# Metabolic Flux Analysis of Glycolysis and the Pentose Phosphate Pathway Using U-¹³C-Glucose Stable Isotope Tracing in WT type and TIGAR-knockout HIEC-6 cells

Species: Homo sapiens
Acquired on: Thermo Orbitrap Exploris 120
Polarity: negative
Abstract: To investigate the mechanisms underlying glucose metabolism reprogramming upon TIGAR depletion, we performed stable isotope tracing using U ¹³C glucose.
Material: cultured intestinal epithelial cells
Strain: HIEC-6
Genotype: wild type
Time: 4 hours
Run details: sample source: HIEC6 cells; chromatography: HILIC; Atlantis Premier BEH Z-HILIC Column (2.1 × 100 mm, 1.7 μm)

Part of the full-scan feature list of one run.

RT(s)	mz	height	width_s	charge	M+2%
33	125.0972	7.8e5	1	-	-
33	628.3623	7.6e5	4	1	-
33	555.2727	7.5e5	4	1	-
33	568.3621	6.9e5	3	1	-
33	578.3463	5.9e5	3	1	-
33	604.3626	5.1e5	4	1	-
33	324.2181	4.4e5	2	1	-
33	215.1652	3.8e5	1	-	-
33	566.3462	3.7e5	2	1	-
33	530.3016	3.6e5	3	1	33
33	353.0697	3.2e5	1	-	-
33	583.3598	2.9e5	4	1	-
33	563.3467	2.8e5	3	1	-
33	565.3622	2.5e5	4	1	-
33	155.1078	2.1e5	2	-	-
33	538.3513	1.9e5	4	1	-
33	557.3203	1.9e5	3	-	-
33	638.2767	1.8e5	4	-	-
33	287.2228	1.7e5	2	-	-
33	185.0011	1.5e5	1	-	-
33	401.0878	9.3e5	1	1	-
33	526.2943	7.7e5	2	1	-
33	540.3671	6.7e5	2	1	-
33	464.3146	5.3e5	2	1	-
33	537.3311	5.1e5	2	1	-
33	462.2990	4.2e5	2	1	-
33	600.3307	3.7e5	2	1	-
33	636.3495	3.5e5	2	1	-
33	256.1918	3.0e5	2	-	-
33	509.2884	3.0e5	3	1	-
33	566.3829	2.7e5	3	1	-
33	335.1477	2.5e5	2	-	-
33	108.0455	1.9e5	2	-	-
33	141.0921	1.8e5	1	-	-
33	552.3308	1.6e6	2	1	-
33	524.2783	1.5e6	2	1	-
33	94.0298	9.8e5	1	-	-
33	209.0948	8.9e5	1	-	-
33	498.2627	7.6e5	2	1	-
33	185.1183	7.0e5	2	1	-
33	452.2783	6.8e5	2	1	-
33	436.2833	6.6e5	2	1	-
33	187.1340	6.3e5	1	-	-
33	177.0921	6.1e5	1	-	-
33	526.3146	5.0e5	2	1	44
33	349.1059	3.8e5	1	-	-
33	249.0323	3.7e5	1	-	-
33	540.3308	3.5e5	2	1	-
33	149.0608	3.1e5	1	-	-
33	197.1183	3.1e5	1	-	-
33	165.0557	2.8e5	1	-	-
33	183.1026	2.6e5	1	-	-
33	365.1176	2.3e5	1	-	-
33	435.2517	2.1e5	2	-	-
33	267.1602	2.0e5	2	-	-
33	514.3245	2.0e5	2	-	-
33	502.2946	2.0e5	2	-	-
33	227.1289	2.0e5	2	-	-
33	237.1496	1.9e5	2	-	-
33	277.0176	1.7e5	1	-	-
33	295.1551	1.7e5	1	-	-
33	214.1449	1.6e5	2	-	-
33	483.1696	1.5e5	1	-	-
34	193.0904	9.1e5	1	-	-
34	285.1262	8.4e5	2	1	-
34	329.1905	6.0e5	1	-	-
34	664.4195	5.7e5	2	1	-
34	172.9914	5.3e5	1	-	-
34	134.0472	4.0e5	2	-	-
34	690.4350	3.7e5	2	1	-
34	173.1183	3.4e5	1	-	-
34	450.2626	3.3e5	2	-	-
34	221.0819	2.4e5	1	-	-
34	476.2783	2.3e5	2	-	-
34	296.0823	2.2e5	1	-	-
34	129.0921	2.0e5	3	-	-
34	181.0506	1.9e5	1	-	-
34	650.4404	1.8e5	2	-	-
34	498.2894	6.5e5	2	1	-
34	380.2207	3.5e5	4	1	-
34	248.0800	1.9e5	2	-	-
34	158.9394	1.8e6	2	-	-
34	342.1013	3.4e5	2	-	-
34	192.0489	1.7e6	2	1	4
34	433.0167	8.6e5	2	1	-
34	389.0269	6.3e5	2	1	-
34	289.1016	6.0e5	2	-	-
34	74.0070	5.0e5	2	-	-
34	333.0915	2.8e5	2	1	-
34	166.0146	2.0e5	3	-	-
34	418.0691	1.9e5	2	-	-
34	415.0945	1.5e5	2	-	-
35	141.0169	1.3e6	4	-	-
35	154.9474	2.3e5	12	-	-
35	117.9287	1.2e6	4	-	-
35	171.1027	4.3e5	17	1	-
35	236.9528	1.8e5	13	-	-
36	160.9357	1.4e6	1	-	-
36	118.9269	3.3e5	4	-	-
36	112.9856	9.5e5	2	-	-
36	135.8948	4.6e5	2	-	-
36	195.9058	3.7e5	60	-	-
37	142.9249	3.5e5	2	-	-
39	141.0169	1.3e6	1	-	-
39	136.8917	1.2e6	1	-	-
39	135.8948	4.7e5	1	1	-
39	211.9292	1.7e5	25	-	-
39	190.8592	1.9e5	5	-	-
39	158.9393	1.8e6	2	-	-
39	141.0169	1.3e6	2	-	-
40	119.9470	1.9e5	6	-	-
40	136.8917	1.3e6	2	-	-
41	114.9341	5.3e5	6	-	-
41	135.8948	5.0e5	2	-	-
41	118.9269	3.1e5	2	-	-
42	223.0284	1.9e6	8	-	-
42	235.9736	1.5e6	2	-	-
42	136.8917	1.4e6	2	-	-
42	146.9660	3.4e5	8	-	-
42	190.8592	2.0e5	7	-	-
42	304.9791	3.3e5	18	-	-
43	135.8948	4.8e5	9	-	-
43	158.9391	1.8e6	2	-	-
43	167.8344	2.3e5	18	-	-
43	192.8563	1.6e5	15	-	-
43	163.8403	6.7e5	4	-	-
43	132.9002	2.4e5	17	-	-
44	235.9736	1.5e6	5	-	-
44	234.9758	1.1e6	8	-	-
44	207.0121	5.0e5	7	-	-
44	142.9249	4.1e5	8	-	-
44	158.9391	1.8e6	2	-	-
44	136.8917	1.3e6	5	-	-
44	165.8373	6.8e5	19	-	-
44	144.8664	2.4e5	31	-	-
44	162.9029	2.2e5	2	-	-
45	164.9000	1.6e5	3	-	-
45	114.9341	5.6e5	6	-	-
45	114.9493	3.5e5	6	-	-
45	146.8634	1.7e5	18	-	-
46	118.9269	3.1e5	5	-	-
47	146.9660	3.4e5	3	-	-
47	183.1026	2.0e5	10	-	-
47	115.0765	2.4e5	6	-	-
47	142.9249	3.7e5	3	-	-
48	285.1261	2.6e5	7	-	-
49	158.9391	1.8e6	1	-	-
49	142.9249	3.5e5	4	-	-
49	92.9280	1.9e5	14	-	-
49	141.0169	1.2e6	2	-	-
49	136.8917	1.2e6	2	-	-
49	114.9493	3.1e5	4	-	-
50	158.9391	1.7e6	1	-	-
50	146.9660	3.7e5	2	-	-
50	228.1605	1.5e5	12	-	-
50	154.9474	2.1e5	15	-	-
50	141.0169	1.2e6	1	-	-
50	114.9343	4.9e5	2	-	-
51	135.8948	4.6e5	8	-	-
51	146.9660	3.9e5	4	-	-
51	118.9269	2.9e5	6	-	-
51	135.8947	4.2e5	1	-	-
51	92.9280	1.9e5	4	-	-
52	136.8917	1.2e6	9	-	-
52	73.0295	2.7e5	3	-	-
52	158.9011	1.9e5	2	-	-
53	157.9009	1.5e6	2	-	-
53	211.8498	1.4e6	2	1	10
53	186.8466	9.5e5	2	-	-
53	188.8437	5.6e5	2	-	-
53	174.8840	4.2e5	2	-	-
53	233.8586	4.0e5	2	-	-
53	189.9075	2.9e5	2	-	-
53	213.8656	2.9e5	2	-	-
53	168.9150	2.7e5	1	-	-
53	142.9533	1.9e5	2	-	-
53	236.8718	1.9e5	2	-	-
53	256.8463	1.7e5	27	-	-
53	231.8614	1.6e5	1	-	-
55	129.0557	1.8e5	12	-	-
55	92.9280	2.0e5	4	-	-
55	149.0608	1.8e5	7	-	-
55	146.9660	4.4e5	3	-	-
56	73.0295	2.8e5	7	-	-
56	114.9341	4.9e5	2	-	-
56	158.9394	1.6e6	1	-	-
56	118.9269	2.8e5	4	-	-
57	114.9341	5.1e5	10	-	-
57	119.9470	3.3e5	17	-	-
58	150.0561	1.5e6	4	-	-
58	141.0169	1.2e6	5	-	-
58	166.0510	8.7e5	3	1	-
58	267.9919	3.2e5	4	-	-
58	192.0666	2.7e5	7	-	-
58	138.0561	1.9e5	3	-	-
58	122.0612	1.8e5	4	-	-
58	249.9813	1.7e5	4	-	-
59	117.9287	1.2e6	10	-	-
59	118.9269	2.9e5	5	-	-
59	159.9392	5.7e5	36	-	-
59	142.9249	3.4e5	7	-	-
59	158.0822	4.1e5	2	-	-
60	154.9474	2.0e5	8	-	-
60	235.9736	1.6e6	9	1	-
60	146.9660	4.0e5	2	-	-
61	146.9660	4.3e5	4	-	-
61	150.0562	4.3e5	2	-	-
62	158.0823	5.4e5	5	1	-
62	119.9470	3.2e5	7	-	-
62	163.8405	6.1e5	2	-	-
62	92.9280	2.2e5	7	-	-
63	168.0666	4.2e5	4	-	-
63	114.9493	2.9e5	8	-	-
63	118.9269	2.8e5	2	-	-
63	141.0169	1.2e6	3	-	-
63	101.0608	2.8e5	3	-	-
64	375.0308	3.2e5	7	1	-
64	141.0170	1.2e6	5	-	-
64	135.8948	4.9e5	2	-	-
65	73.0295	3.2e5	5	-	-
65	162.0772	1.8e5	3	-	-
65	101.0608	3.5e5	1	1	-
65	216.8538	1.0e6	6	-	-
65	389.1218	5.1e5	3	1	-
65	287.0513	5.9e5	5	1	-
65	263.0068	2.9e5	5	1	36
65	217.8539	2.3e5	5	-	-
65	241.0249	2.2e5	4	-	-
65	265.0694	2.1e5	4	-	-
66	268.0439	4.6e5	4	1	-
66	322.9841	4.0e5	4	-	-
66	158.0823	3.4e5	4	-	-
66	264.9810	3.3e5	4	1	-
66	118.9269	3.1e5	4	-	-
66	411.1037	2.5e5	3	1	-
66	132.9002	2.3e5	8	-	-
66	168.9894	7.0e5	5	-	-
66	135.8948	4.9e5	4	-	-
66	205.0482	4.8e5	4	-	-
66	300.0050	2.8e5	4	-	-
66	161.9136	2.5e5	29	-	-
66	283.9912	1.9e5	3	-	-
66	433.0856	1.9e5	3	1	-
66	120.0316	1.9e5	21	-	-
66	136.8917	1.4e6	8	-	-
66	275.9605	1.8e5	4	-	-
66	238.9128	4.6e5	52	-	-
66	101.0608	3.7e5	6	1	-
66	316.8901	2.3e5	7	-	-
67	114.9342	4.5e5	3	-	-
67	158.9394	1.7e6	2	-	-
67	203.0866	3.4e5	7	-	-
67	191.9838	2.5e5	10	-	-
67	137.8919	1.7e5	26	-	-
68	142.9249	3.3e5	6	-	-
68	522.2838	1.6e5	27	-	-
68	165.8373	4.8e5	15	-	-
69	184.0696	1.3e6	2	-	-
69	163.8403	4.8e5	9	-	-
69	114.9341	4.9e5	3	-	-
70	158.9393	1.5e6	2	-	-
70	146.9660	4.6e5	7	-	-
70	85.0043	3.0e5	27	-	-
70	191.9838	2.1e5	3	-	-
71	119.9470	3.3e5	4	-	-
71	134.0472	3.8e5	5	1	-
72	114.9493	2.5e5	2	-	-
72	92.9280	2.3e5	6	-	-
72	142.9249	3.3e5	4	-	-
72	619.2889	2.2e5	30	-	-
73	141.0169	1.3e6	5	-	-
73	119.9470	3.3e5	2	-	-
73	73.0295	2.6e5	5	-	-
73	168.9894	5.9e5	7	-	-
74	135.0122	2.2e5	3	-	-
74	160.9357	1.2e6	1	-	-
75	136.8917	9.0e5	1	-	-
75	84.9512	5.9e5	2	-	-
75	167.9317	2.3e5	2	-	-
75	82.9541	1.7e6	2	-	-
75	229.9298	2.5e5	62	-	-
75	118.9269	2.3e5	2	-	-
76	142.9249	2.9e5	2	-	-
76	114.9341	4.4e5	1	-	-
77	142.9249	2.9e5	5	-	-
77	118.9269	2.4e5	1	-	-
77	600.3238	3.3e5	33	-	-
77	597.3046	3.1e5	32	-	-
78	135.8948	3.4e5	5	-	-
78	92.9280	2.3e5	4	-	-
78	133.9918	1.5e5	3	-	-
79	599.3203	1.1e6	36	-	-
79	168.9893	5.5e5	4	-	-
79	114.9341	4.5e5	5	-	-
79	146.9660	4.2e5	5	-	-
79	118.9269	2.4e5	3	-	-
80	119.9470	3.5e5	2	-	-
80	191.9838	2.2e5	3	-	-
80	94.9251	1.7e5	26	-	-
80	73.0295	2.6e5	4	-	-
81	126.9050	1.4e6	2	-	-
81	226.8303	4.3e5	2	-	-
81	198.0884	5.8e5	4	1	-
81	118.9269	2.2e5	1	-	-
81	92.9280	2.1e5	2	-	-
82	158.9391	1.7e6	11	-	-
82	146.9660	3.9e5	2	-	-
82	114.9493	3.1e5	5	-	-
82	114.9341	4.4e5	2	-	-
82	142.9249	2.8e5	4	-	-
82	279.0389	3.3e5	4	1	37
82	118.9269	2.5e5	2	-	-
83	243.0622	9.2e5	4	1	-
83	73.0295	2.7e5	4	-	-
83	200.0564	1.7e5	4	-	-
84	135.0313	5.5e5	2	1	-
84	146.9660	4.0e5	4	-	-
84	119.9470	3.1e5	4	-	-
84	112.0516	2.1e5	1	-	-
85	135.0313	5.4e5	2	-	-
85	121.0295	9.4e5	1	-	-
85	192.0666	2.5e5	2	-	-
86	112.0517	4.0e5	2	-	-
87	158.9391	1.6e6	4	1	-
87	121.0295	1.2e6	3	1	-
87	117.9287	1.0e6	26	-	-
87	118.9269	2.6e5	8	-	-
87	191.9838	2.4e5	4	-	-
87	73.0295	2.4e5	7	-	-
87	99.9258	2.2e5	16	-	-
87	154.9474	2.0e5	27	-	-
87	114.9341	4.9e5	6	-	-
87	192.0666	3.7e5	4	-	-
87	114.9493	2.6e5	10	-	-
87	100.9336	1.5e5	3	-	-
87	172.9579	1.8e5	29	1	-
89	163.8403	2.3e5	7	-	-
89	110.9758	2.3e5	2	-	-
89	83.0250	1.9e5	2	-	-
89	146.9660	4.0e5	3	-	-
90	236.9713	5.2e5	13	-	-
90	235.9737	1.8e6	30	-	-
90	141.0169	1.5e6	18	-	-
90	116.9725	3.4e5	2	-	-
90	305.0231	1.8e5	61	-	-
91	201.0255	2.2e5	25	-	-
91	85.0043	2.1e5	2	-	-
91	92.9280	2.1e5	6	-	-
91	170.8332	1.5e5	41	-	-
91	142.9249	2.5e5	7	-	-
91	158.9393	1.4e6	2	-	-
91	234.9915	2.5e5	3	1	-
92	209.0455	6.2e5	2	1	-
92	159.9392	4.2e5	5	-	-
92	271.9404	2.5e5	62	-	-
92	211.9292	1.9e5	27	-	-
92	142.9250	2.4e5	2	-	-
92	118.9269	2.1e5	3	-	-
92	163.8403	1.8e5	1	-	-
92	92.9280	1.9e5	2	-	-
93	119.9470	3.0e5	9	-	-
93	85.0043	2.5e5	12	-	-
93	154.9474	2.0e5	5	-	-
93	134.8948	1.9e6	1	-	-
93	223.0284	1.5e6	7	-	-
94	208.1190	4.0e5	3	-	-
94	143.9914	2.0e5	24	-	-
94	144.8663	2.7e5	1	-	-
94	190.8593	3.6e5	1	-	-
94	192.8563	2.2e5	1	-	-
95	173.8823	6.2e5	4	-	-
95	106.9185	1.6e6	1	-	-
95	456.8390	3.4e5	3	-	-
95	245.8859	2.7e5	2	-	-
96	201.9061	6.8e5	4	-	-
96	316.9211	4.3e5	3	-	-
96	557.7905	2.0e5	2	-	-
96	241.9226	2.0e5	4	-	-
96	237.8393	1.7e5	3	-	-
96	225.9266	1.5e6	2	-	-
96	203.0866	1.4e6	2	-	-
96	161.9136	1.3e6	3	-	-
96	401.8987	1.0e6	3	-	-
96	231.9436	1.0e6	3	-	-
96	247.8984	9.9e5	3	-	-
96	200.9085	6.6e5	3	-	-
96	571.8539	6.1e5	3	-	-
96	201.0710	5.7e5	2	1	18
96	656.8315	3.4e5	2	-	-
96	541.8167	2.6e5	3	-	-
96	842.7606	1.8e5	2	-	-
96	249.8919	1.8e6	2	-	-
96	486.8763	7.5e5	2	-	-
96	587.8277	4.1e5	2	-	-
96	115.9207	3.9e5	4	-	-
96	371.8613	3.6e5	3	-	-
96	502.8503	3.5e5	3	-	-
96	417.8726	3.4e5	2	-	-
96	672.8055	3.0e5	3	-	-
96	626.7942	2.0e5	3	-	-
